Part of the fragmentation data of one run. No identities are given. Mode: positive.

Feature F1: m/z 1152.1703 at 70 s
185.144 5
229.135 52
230.154 5
231.151 100
232.157 14
232.981 5
827.229 5

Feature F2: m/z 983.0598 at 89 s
103.087 9
216.088 9
255.121 10
279.114 8
301.103 9
306.143 12
430.283 9
521.215 9
531.193 10
541.177 12
556.208 8
583.935 9
599.223 8
642.660 9
663.340 8
716.293 9
717.874 9
728.250 9
728.325 10
828.156 8
912.769 10
913.658 10
922.012 100
922.208 8
923.008 25
928.591 9
944.976 11
965.082 11

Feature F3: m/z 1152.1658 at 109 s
116.036 15
154.145 8
174.056 8
229.135 56
230.146 10
231.150 100
232.152 28
233.124 7
233.161 7
234.136 6
243.038 8
244.146 6
246.035 5
307.021 6
374.114 6
376.174 5
400.154 8
438.179 6
518.197 6
538.332 7
630.352 6
720.251 9
776.101 6
833.049 6
922.016 7
1075.573 6
1100.312 5
1107.637 7

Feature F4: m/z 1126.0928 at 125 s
93.112 19
143.056 19
180.946 17
188.048 100
203.073 16
203.127 15
204.123 13
205.038 20
205.078 99
206.078 28
275.070 13
301.100 18
361.121 17
370.145 13
396.927 18
398.160 13
455.237 15
475.313 14
514.186 13
535.264 14
587.316 15
607.980 13
670.300 13
671.721 16
685.350 14
784.313 16
859.557 14
923.020 27

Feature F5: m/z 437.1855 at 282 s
116.976 11
129.072 14
131.026 10
140.041 11
160.996 11
175.060 10
176.034 15
185.066 11
191.089 11
207.090 13
219.055 14
241.207 18
254.959 11
255.015 16
255.089 12
259.041 15
267.028 13
267.250 10
275.990 11
292.979 14
303.112 11
324.273 11
337.092 11
338.133 12
355.056 12
361.109 11
388.387 17
437.183 100

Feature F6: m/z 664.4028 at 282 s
119.082 8
159.065 9
217.120 9
230.092 9
259.179 9
264.131 8
265.150 8
272.100 10
302.201 8
314.132 10
314.192 10
343.209 9
357.226 9
363.929 8
391.842 8
393.161 9
416.218 8
419.225 11
439.200 8
453.328 100
454.330 37
455.329 10
496.051 9
511.341 10
525.494 9
584.371 8
647.364 12
648.370 11

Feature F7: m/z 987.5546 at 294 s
120.052 8
130.020 6
217.123 8
263.057 8
290.050 6
341.134 9
358.160 100
359.163 31
386.206 6
437.248 7
454.169 7
471.248 23
516.292 9
555.135 6
564.363 7
570.381 6
575.291 10
576.288 6
584.329 9
593.311 6
665.512 6
721.458 6
749.050 7
761.270 6
840.156 6
866.876 7
904.650 7
922.002 6

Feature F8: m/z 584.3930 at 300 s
116.042 13
136.890 10
170.053 12
179.044 9
190.927 30
195.084 14
201.064 9
216.921 16
227.161 13
255.140 11
280.244 11
282.251 12
284.172 100
286.170 10
287.169 12
308.056 10
309.264 14
323.096 10
333.198 9
338.195 10
341.114 9
359.121 10
397.339 11
437.190 21
438.083 11
469.325 10
515.363 11
567.233 14

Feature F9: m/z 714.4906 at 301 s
252.250 5
282.264 100
283.266 23
284.268 4
300.277 12

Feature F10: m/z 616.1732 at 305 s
85.109 12
99.011 12
107.053 13
110.034 11
136.068 11
203.084 16
212.061 11
245.079 11
248.110 14
252.865 15
262.757 12
273.282 11
282.254 13
283.261 11
285.061 12
299.099 15
302.153 12
312.106 12
321.276 11
329.077 13
381.056 11
388.951 11
427.007 13
438.133 14
557.153 41
558.169 15
558.249 11
616.170 100

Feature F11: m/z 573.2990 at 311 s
83.044 15
99.046 15
110.074 15
117.058 15
129.090 17
137.113 15
154.986 28
161.079 14
172.995 20
175.031 15
184.054 31
185.090 15
231.076 18
239.219 14
241.231 15
251.135 15
257.231 19
261.019 17
262.135 15
286.129 16
313.258 100
314.262 24
337.089 20
402.403 14
459.246 22
518.325 46
528.351 17
529.346 17

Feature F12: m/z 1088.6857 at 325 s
125.100 4
184.045 5
198.022 4
216.046 5
266.272 6
283.074 5
284.283 5
331.154 4
339.260 4
395.241 6
420.276 11
431.695 5
438.291 100
439.289 37
440.292 4
480.327 4
480.933 5
482.355 5
504.334 8
505.328 5
518.423 4
522.350 7
544.324 7
657.353 4
659.020 5
770.617 5
794.647 5
941.529 5

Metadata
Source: Homo sapiens
Mass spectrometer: maXis
Material: sputum
Method: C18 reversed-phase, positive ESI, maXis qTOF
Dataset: Cross Sectional CF Sputum Samples
